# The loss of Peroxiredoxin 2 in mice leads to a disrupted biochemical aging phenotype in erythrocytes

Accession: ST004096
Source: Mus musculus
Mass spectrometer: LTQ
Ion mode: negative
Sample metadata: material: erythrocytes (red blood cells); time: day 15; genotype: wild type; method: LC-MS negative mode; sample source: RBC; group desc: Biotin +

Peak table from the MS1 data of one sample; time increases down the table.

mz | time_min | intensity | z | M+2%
686.0 | 4.42 | 1.4e3 | - | -
302.6 | 4.42 | 1.3e3 | - | -
206.2 | 4.43 | 5.8e3 | - | -
330.6 | 4.43 | 3.9e3 | - | -
100.2 | 4.43 | 3.1e3 | - | -
275.1 | 4.43 | 2.6e3 | - | -
273.0 | 4.43 | 2.1e3 | - | -
348.6 | 4.43 | 2.1e3 | - | -
398.7 | 4.43 | 2.1e3 | - | -
443.2 | 4.43 | 1.9e3 | - | -
475.4 | 4.43 | 1.6e3 | - | -
378.6 | 4.43 | 1.4e3 | - | -
541.7 | 4.43 | 1.4e3 | - | -
432.8 | 4.43 | 1.3e3 | - | -
479.7 | 4.43 | 1.8e3 | - | -
257.2 | 4.44 | 1.1e4 | 1 | -
462.9 | 4.44 | 2.2e3 | 1 | -
348.2 | 4.44 | 2.2e3 | - | -
266.5 | 4.44 | 1.6e3 | - | -
441.8 | 4.44 | 1.3e3 | - | -
695.4 | 4.44 | 1.3e3 | - | -
262.2 | 4.45 | 4.7e3 | - | -
349.0 | 4.45 | 2.4e3 | - | -
441.5 | 4.45 | 2.1e3 | - | -
472.2 | 4.45 | 2.0e3 | - | -
482.3 | 4.45 | 2.0e3 | - | -
432.5 | 4.45 | 1.9e3 | - | -
452.7 | 4.45 | 1.6e3 | - | -
376.8 | 4.45 | 1.3e3 | - | -
605.3 | 4.45 | 1.3e3 | - | -
239.1 | 4.46 | 1.0e4 | 1 | -
373.6 | 4.46 | 2.3e3 | - | -
263.1 | 4.46 | 2.0e3 | - | -
420.7 | 4.46 | 2.0e3 | - | -
601.6 | 4.46 | 1.8e3 | - | -
342.7 | 4.46 | 1.7e3 | - | -
419.4 | 4.46 | 1.6e3 | - | -
451.7 | 4.46 | 1.6e3 | - | -
553.7 | 4.46 | 1.4e3 | 1 | -
395.7 | 4.46 | 1.4e3 | - | -
387.3 | 4.46 | 2.7e3 | - | -
371.3 | 4.46 | 2.2e3 | - | -
363.2 | 4.46 | 2.1e3 | - | -
576.6 | 4.46 | 1.8e3 | - | -
489.0 | 4.46 | 1.5e3 | - | -
500.6 | 4.47 | 2.3e3 | - | -
506.5 | 4.47 | 2.1e3 | - | -
354.8 | 4.47 | 1.7e3 | - | -
540.0 | 4.47 | 1.6e3 | - | -
429.1 | 4.47 | 1.4e3 | - | -
492.5 | 4.47 | 1.4e3 | - | -
499.5 | 4.47 | 1.3e3 | - | -
272.6 | 4.48 | 3.7e3 | - | -
280.5 | 4.48 | 3.6e3 | - | -
409.9 | 4.48 | 2.5e3 | - | -
484.7 | 4.48 | 2.4e3 | - | -
376.2 | 4.48 | 2.0e3 | - | -
518.4 | 4.48 | 1.5e3 | - | -
508.1 | 4.48 | 1.3e3 | - | -
344.9 | 4.49 | 2.5e3 | - | -
426.8 | 4.49 | 2.3e3 | - | -
310.5 | 4.49 | 2.1e3 | - | -
463.5 | 4.49 | 2.0e3 | - | -
669.5 | 4.49 | 2.0e3 | - | -
246.1 | 4.49 | 1.9e3 | - | -
404.5 | 4.49 | 1.6e3 | - | -
216.3 | 4.49 | 1.6e3 | - | -
513.1 | 4.49 | 1.4e3 | - | -
540.7 | 4.49 | 1.3e3 | - | -
388.3 | 4.49 | 1.3e3 | - | -
442.3 | 4.49 | 2.5e3 | - | -
477.8 | 4.49 | 2.0e3 | - | -
493.6 | 4.49 | 1.9e3 | 1 | -
362.6 | 4.49 | 1.7e3 | - | -
382.8 | 4.49 | 1.7e3 | - | -
448.9 | 4.49 | 1.5e3 | - | -
633.5 | 4.49 | 1.5e3 | - | -
450.0 | 4.49 | 1.4e3 | - | -
525.0 | 4.49 | 1.4e3 | - | -
475.7 | 4.49 | 1.3e3 | - | -
418.4 | 4.50 | 5.1e3 | - | -
273.2 | 4.50 | 2.9e3 | - | -
326.7 | 4.50 | 2.5e3 | - | -
377.1 | 4.50 | 1.8e3 | - | -
352.3 | 4.50 | 1.8e3 | - | -
485.5 | 4.50 | 1.6e3 | - | -
448.1 | 4.50 | 1.4e3 | - | -
527.4 | 4.50 | 1.4e3 | - | -
453.7 | 4.50 | 1.4e3 | - | -
380.1 | 4.50 | 1.4e3 | - | -
286.9 | 4.51 | 3.7e3 | - | -
365.3 | 4.51 | 2.2e3 | - | -
315.7 | 4.51 | 1.9e3 | - | -
579.2 | 4.51 | 1.6e3 | - | -
608.3 | 4.51 | 1.5e3 | - | -
484.4 | 4.51 | 1.4e3 | - | -
428.8 | 4.51 | 1.4e3 | - | -
327.6 | 4.51 | 1.3e3 | - | -
370.7 | 4.52 | 4.2e3 | - | -
431.9 | 4.52 | 2.7e3 | - | -
266.1 | 4.52 | 1.9e3 | - | -
617.0 | 4.52 | 1.7e3 | - | -
555.9 | 4.52 | 1.7e3 | - | -
528.3 | 4.52 | 1.5e3 | - | -
597.6 | 4.52 | 1.4e3 | - | -
399.5 | 4.52 | 1.4e3 | - | -
468.0 | 4.52 | 1.3e3 | - | -
392.6 | 4.52 | 3.1e3 | - | -
343.1 | 4.52 | 2.7e3 | - | -
345.4 | 4.52 | 2.3e3 | - | -
258.7 | 4.52 | 2.0e3 | - | -
640.9 | 4.52 | 2.0e3 | - | -
340.9 | 4.52 | 1.9e3 | - | -
367.5 | 4.52 | 1.9e3 | - | -
387.0 | 4.52 | 1.7e3 | - | -
462.4 | 4.52 | 1.7e3 | - | -
514.7 | 4.52 | 1.5e3 | - | -
670.2 | 4.52 | 1.5e3 | - | -
413.1 | 4.52 | 1.5e3 | - | -
457.2 | 4.53 | 1.1e4 | 1 | -
333.8 | 4.53 | 4.4e3 | - | -
280.2 | 4.53 | 2.8e3 | - | -
156.2 | 4.53 | 2.4e3 | - | -
497.3 | 4.53 | 1.7e3 | - | -
375.2 | 4.53 | 1.7e3 | - | -
358.0 | 4.53 | 1.5e3 | - | -
466.7 | 4.53 | 1.4e3 | - | -
311.2 | 4.54 | 1.1e4 | - | -
216.5 | 4.54 | 2.7e3 | - | -
506.8 | 4.54 | 2.2e3 | - | -
415.4 | 4.54 | 1.9e3 | - | -
490.5 | 4.54 | 1.8e3 | - | -
384.8 | 4.54 | 1.6e3 | - | -
448.5 | 4.54 | 1.6e3 | - | -
557.3 | 4.54 | 1.6e3 | - | -
376.5 | 4.54 | 1.6e3 | - | -
671.2 | 4.54 | 1.3e3 | - | -
400.2 | 4.54 | 1.3e3 | - | -
272.9 | 4.55 | 4.4e3 | - | -
330.7 | 4.55 | 3.6e3 | - | -
439.9 | 4.55 | 2.9e3 | - | -
577.9 | 4.55 | 2.7e3 | - | -
350.9 | 4.55 | 2.0e3 | - | -
353.3 | 4.55 | 1.8e3 | - | -
427.8 | 4.55 | 1.8e3 | - | -
406.7 | 4.55 | 1.7e3 | - | -
395.8 | 4.55 | 1.6e3 | - | -
174.3 | 4.55 | 1.0e4 | - | -
302.4 | 4.55 | 2.4e3 | - | -
401.9 | 4.55 | 1.8e3 | - | -
604.7 | 4.55 | 1.7e3 | - | -
429.6 | 4.55 | 1.6e3 | - | -
617.7 | 4.55 | 1.3e3 | - | -
746.1 | 4.55 | 1.3e3 | - | -
524.2 | 4.56 | 2.9e3 | - | -
575.9 | 4.56 | 2.3e3 | - | -
388.6 | 4.56 | 2.0e3 | - | -
430.5 | 4.56 | 1.9e3 | - | -
436.7 | 4.56 | 1.8e3 | - | -
546.3 | 4.56 | 1.8e3 | - | -
488.3 | 4.56 | 1.6e3 | - | -
520.8 | 4.56 | 1.5e3 | - | -
438.8 | 4.56 | 1.3e3 | - | -
285.3 | 4.57 | 3.6e3 | - | -
501.8 | 4.57 | 2.4e3 | - | -
342.6 | 4.57 | 2.4e3 | - | -
338.1 | 4.57 | 2.0e3 | - | -
408.6 | 4.57 | 2.0e3 | - | -
425.5 | 4.57 | 1.4e3 | - | -
476.4 | 4.58 | 3.2e3 | - | -
458.1 | 4.58 | 2.9e3 | - | -
468.6 | 4.58 | 1.7e3 | - | -
426.6 | 4.58 | 1.6e3 | - | -
590.1 | 4.58 | 1.6e3 | - | -
539.8 | 4.58 | 1.5e3 | - | -
413.4 | 4.58 | 1.4e3 | - | -
450.6 | 4.58 | 1.4e3 | - | -
673.2 | 4.58 | 2.2e3 | - | -
393.7 | 4.58 | 2.0e3 | - | -
460.6 | 4.58 | 1.9e3 | - | -
336.5 | 4.58 | 1.9e3 | - | -
374.2 | 4.58 | 1.7e3 | - | -
471.6 | 4.58 | 1.4e3 | - | -
511.5 | 4.58 | 1.3e3 | - | -
463.5 | 4.58 | 1.3e3 | - | -
327.2 | 4.59 | 4.0e3 | - | -
217.1 | 4.59 | 3.6e3 | - | -
314.5 | 4.59 | 3.2e3 | - | -
348.5 | 4.59 | 2.5e3 | - | -
429.3 | 4.59 | 2.3e3 | - | -
452.3 | 4.59 | 1.8e3 | - | -
380.8 | 4.59 | 1.8e3 | - | -
442.8 | 4.59 | 1.7e3 | - | -
335.9 | 4.59 | 1.7e3 | - | -
435.6 | 4.59 | 1.7e3 | - | -
308.4 | 4.59 | 1.5e3 | - | -
611.5 | 4.59 | 1.5e3 | - | -
580.4 | 4.59 | 1.3e3 | - | -
561.3 | 4.59 | 1.3e3 | - | -
440.5 | 4.60 | 5.0e3 | - | -
321.3 | 4.60 | 2.3e3 | - | -
412.5 | 4.60 | 1.8e3 | - | -
344.4 | 4.60 | 1.7e3 | - | -
459.4 | 4.60 | 1.5e3 | - | -
419.7 | 4.60 | 1.5e3 | - | -
859.1 | 4.61 | 4.1e3 | 1 | -
262.2 | 4.61 | 2.9e3 | - | -
343.4 | 4.61 | 2.8e3 | - | -
303.3 | 4.61 | 2.4e3 | - | -
433.2 | 4.61 | 2.1e3 | - | -
367.3 | 4.61 | 2.1e3 | - | -
685.1 | 4.61 | 2.1e3 | - | -
322.3 | 4.61 | 1.9e3 | - | -
481.0 | 4.61 | 1.9e3 | - | -
337.6 | 4.61 | 1.4e3 | - | -
438.0 | 4.61 | 1.3e3 | - | -
372.7 | 4.61 | 5.5e3 | - | -
252.1 | 4.61 | 2.5e3 | - | -
395.3 | 4.61 | 2.3e3 | - | -
444.7 | 4.61 | 1.6e3 | - | -
434.0 | 4.61 | 1.5e3 | - | -
486.5 | 4.61 | 1.5e3 | - | -
276.2 | 4.61 | 1.5e3 | - | -
621.8 | 4.61 | 1.4e3 | - | -
858.8 | 4.62 | 5.3e3 | 1 | 24
329.5 | 4.62 | 3.7e3 | - | -
264.4 | 4.62 | 3.6e3 | - | -
196.1 | 4.62 | 2.8e3 | - | -
474.1 | 4.62 | 2.0e3 | - | -
462.5 | 4.62 | 2.0e3 | - | -
387.7 | 4.62 | 1.8e3 | - | -
624.1 | 4.62 | 1.5e3 | - | -
872.8 | 4.62 | 1.5e3 | - | -
404.1 | 4.62 | 1.5e3 | - | -
351.4 | 4.62 | 1.4e3 | - | -
649.9 | 4.63 | 1.8e3 | - | -
478.3 | 4.63 | 1.8e3 | - | -
475.5 | 4.63 | 1.7e3 | - | -
482.5 | 4.63 | 1.7e3 | - | -
682.6 | 4.63 | 1.6e3 | - | -
411.4 | 4.63 | 1.5e3 | - | -
385.5 | 4.63 | 1.4e3 | - | -
461.4 | 4.63 | 1.4e3 | - | -
376.9 | 4.64 | 6.0e3 | 1 | -
326.4 | 4.64 | 3.5e3 | - | -
315.3 | 4.64 | 2.5e3 | - | -
296.4 | 4.64 | 2.4e3 | - | -
586.8 | 4.64 | 2.3e3 | - | -
359.3 | 4.64 | 2.0e3 | - | -
428.9 | 4.64 | 1.5e3 | - | -
583.1 | 4.64 | 1.5e3 | - | -
450.6 | 4.64 | 1.3e3 | - | -
250.3 | 4.64 | 5.5e3 | - | -
234.1 | 4.64 | 1.9e3 | - | -
309.5 | 4.64 | 1.9e3 | - | -
674.4 | 4.64 | 1.8e3 | - | -
628.0 | 4.64 | 1.4e3 | - | -
686.1 | 4.64 | 1.4e3 | - | -
266.4 | 4.65 | 8.8e3 | - | -
328.8 | 4.65 | 6.4e3 | - | -
331.2 | 4.65 | 3.9e3 | - | -
386.8 | 4.65 | 3.2e3 | - | -
456.8 | 4.65 | 2.4e3 | - | -
324.4 | 4.65 | 2.3e3 | - | -
602.7 | 4.65 | 2.2e3 | - | -
484.3 | 4.65 | 2.2e3 | - | -
504.7 | 4.65 | 2.1e3 | - | -
310.6 | 4.65 | 2.1e3 | - | -
421.2 | 4.65 | 1.7e3 | - | -
498.5 | 4.65 | 1.6e3 | - | -
646.0 | 4.65 | 1.5e3 | - | -
378.5 | 4.65 | 1.5e3 | - | -
425.7 | 4.65 | 1.5e3 | - | -
394.7 | 4.65 | 1.4e3 | - | -
328.5 | 4.66 | 4.7e3 | - | -
265.2 | 4.66 | 4.4e3 | - | -
354.5 | 4.66 | 2.2e3 | - | -
331.8 | 4.66 | 2.2e3 | - | -
308.6 | 4.66 | 2.1e3 | - | -
449.6 | 4.66 | 1.7e3 | - | -
432.1 | 4.66 | 1.6e3 | - | -
565.8 | 4.66 | 1.3e3 | - | -
399.7 | 4.67 | 2.3e3 | - | -
444.5 | 4.67 | 2.2e3 | - | -
586.4 | 4.67 | 1.9e3 | - | -
340.5 | 4.67 | 1.9e3 | - | -
564.6 | 4.67 | 1.8e3 | - | -
409.4 | 4.67 | 1.5e3 | - | -
659.9 | 4.67 | 1.4e3 | - | -
443.3 | 4.67 | 1.4e3 | - | -
289.0 | 4.67 | 1.1e4 | - | -
334.6 | 4.67 | 8.7e3 | - | -
355.2 | 4.67 | 3.3e3 | - | -
398.5 | 4.67 | 3.0e3 | - | -
439.6 | 4.67 | 2.5e3 | - | -
373.4 | 4.67 | 2.4e3 | - | -
524.6 | 4.67 | 1.7e3 | - | -
480.5 | 4.67 | 1.6e3 | - | -
685.6 | 4.67 | 1.5e3 | - | -
483.2 | 4.67 | 1.4e3 | - | -
275.3 | 4.67 | 1.3e3 | - | -
273.2 | 4.68 | 3.4e3 | - | -
339.3 | 4.68 | 2.1e3 | - | -
374.5 | 4.68 | 1.8e3 | - | -
672.1 | 4.68 | 1.8e3 | - | -
492.8 | 4.68 | 1.7e3 | - | -
419.5 | 4.68 | 1.6e3 | - | -
573.6 | 4.68 | 1.4e3 | - | -
616.9 | 4.68 | 1.4e3 | - | -
728.1 | 4.68 | 1.3e3 | - | -
465.8 | 4.68 | 1.3e3 | - | -
414.6 | 4.69 | 2.0e3 | - | -
304.3 | 4.69 | 1.8e3 | - | -
415.4 | 4.69 | 1.6e3 | - | -
360.8 | 4.69 | 1.4e3 | - | -
435.9 | 4.69 | 1.4e3 | - | -
550.3 | 4.69 | 1.3e3 | - | -
524.1 | 4.70 | 4.9e3 | - | -
504.3 | 4.70 | 3.6e3 | 1 | -
208.2 | 4.70 | 3.0e3 | - | -
540.1 | 4.70 | 1.6e3 | - | -
392.9 | 4.70 | 1.6e3 | - | -
397.5 | 4.70 | 1.5e3 | - | -
547.0 | 4.70 | 1.5e3 | - | -
330.6 | 4.70 | 6.2e3 | - | -
313.0 | 4.70 | 5.2e3 | - | -
363.7 | 4.70 | 2.4e3 | - | -
389.1 | 4.70 | 1.9e3 | - | -
272.3 | 4.70 | 1.7e3 | - | -
430.3 | 4.70 | 1.4e3 | - | -
466.5 | 4.70 | 1.4e3 | - | -
224.2 | 4.71 | 2.6e3 | - | -
373.8 | 4.71 | 2.3e3 | - | -
546.6 | 4.71 | 2.2e3 | - | -
329.9 | 4.71 | 1.6e3 | - | -
412.7 | 4.71 | 1.5e3 | - | -
624.8 | 4.71 | 1.4e3 | - | -
501.4 | 4.71 | 1.3e3 | - | -
390.8 | 4.71 | 1.3e3 | - | -
545.5 | 4.71 | 1.3e3 | - | -
375.0 | 4.72 | 5.0e3 | 1 | -
350.4 | 4.72 | 2.2e3 | - | -
386.6 | 4.72 | 1.7e3 | - | -
564.8 | 4.72 | 1.6e3 | - | -
404.6 | 4.72 | 1.3e3 | - | -
731.7 | 4.72 | 1.3e3 | - | -
192.2 | 4.73 | 5.1e3 | - | -
502.4 | 4.73 | 3.1e3 | - | -
303.3 | 4.73 | 3.1e3 | - | -
433.0 | 4.73 | 2.6e3 | - | -
592.0 | 4.73 | 2.5e3 | - | -
554.1 | 4.73 | 2.4e3 | - | -
610.7 | 4.73 | 2.0e3 | - | -
388.6 | 4.73 | 1.7e3 | - | -
587.6 | 4.73 | 1.5e3 | - | -
612.8 | 4.73 | 2.5e3 | - | -
287.1 | 4.73 | 1.9e3 | - | -
530.2 | 4.73 | 1.6e3 | - | -
377.4 | 4.73 | 1.6e3 | - | -
453.5 | 4.73 | 1.5e3 | - | -
556.1 | 4.73 | 1.3e3 | - | -
272.6 | 4.74 | 3.5e3 | - | -
288.3 | 4.74 | 2.8e3 | - | -
326.4 | 4.74 | 2.7e3 | - | -
407.9 | 4.74 | 2.7e3 | - | -
370.8 | 4.74 | 2.7e3 | - | -
542.4 | 4.74 | 2.3e3 | - | -
378.6 | 4.74 | 2.1e3 | - | -
538.6 | 4.74 | 1.9e3 | - | -
384.3 | 4.74 | 1.8e3 | - | -
345.5 | 4.74 | 1.8e3 | - | -
353.5 | 4.74 | 1.8e3 | - | -
450.6 | 4.74 | 1.7e3 | - | -
454.3 | 4.74 | 1.6e3 | - | -
512.2 | 4.74 | 1.5e3 | - | -
490.6 | 4.74 | 1.5e3 | - | -
463.2 | 4.74 | 1.3e3 | - | -
469.8 | 4.74 | 1.3e3 | - | -
532.2 | 4.75 | 2.7e3 | 1 | -
790.9 | 4.75 | 2.2e3 | - | -
292.4 | 4.75 | 1.8e3 | - | -
431.5 | 4.75 | 1.7e3 | - | -
423.7 | 4.75 | 1.3e3 | - | -
344.4 | 4.75 | 1.3e3 | - | -
416.5 | 4.76 | 2.4e3 | - | -
399.8 | 4.76 | 2.1e3 | - | -
384.7 | 4.76 | 1.8e3 | - | -
482.5 | 4.76 | 1.6e3 | - | -
426.6 | 4.76 | 1.6e3 | - | -
664.2 | 4.76 | 1.5e3 | - | -
393.0 | 4.76 | 1.5e3 | - | -
477.7 | 4.76 | 1.5e3 | - | -
358.4 | 4.76 | 1.4e3 | - | -
567.3 | 4.76 | 1.3e3 | - | -
156.2 | 4.76 | 2.6e3 | - | -
353.2 | 4.76 | 2.0e3 | - | -
348.3 | 4.76 | 1.8e3 | - | -
371.9 | 4.76 | 1.6e3 | - | -
520.3 | 4.76 | 1.6e3 | - | -
415.3 | 4.76 | 1.6e3 | - | -
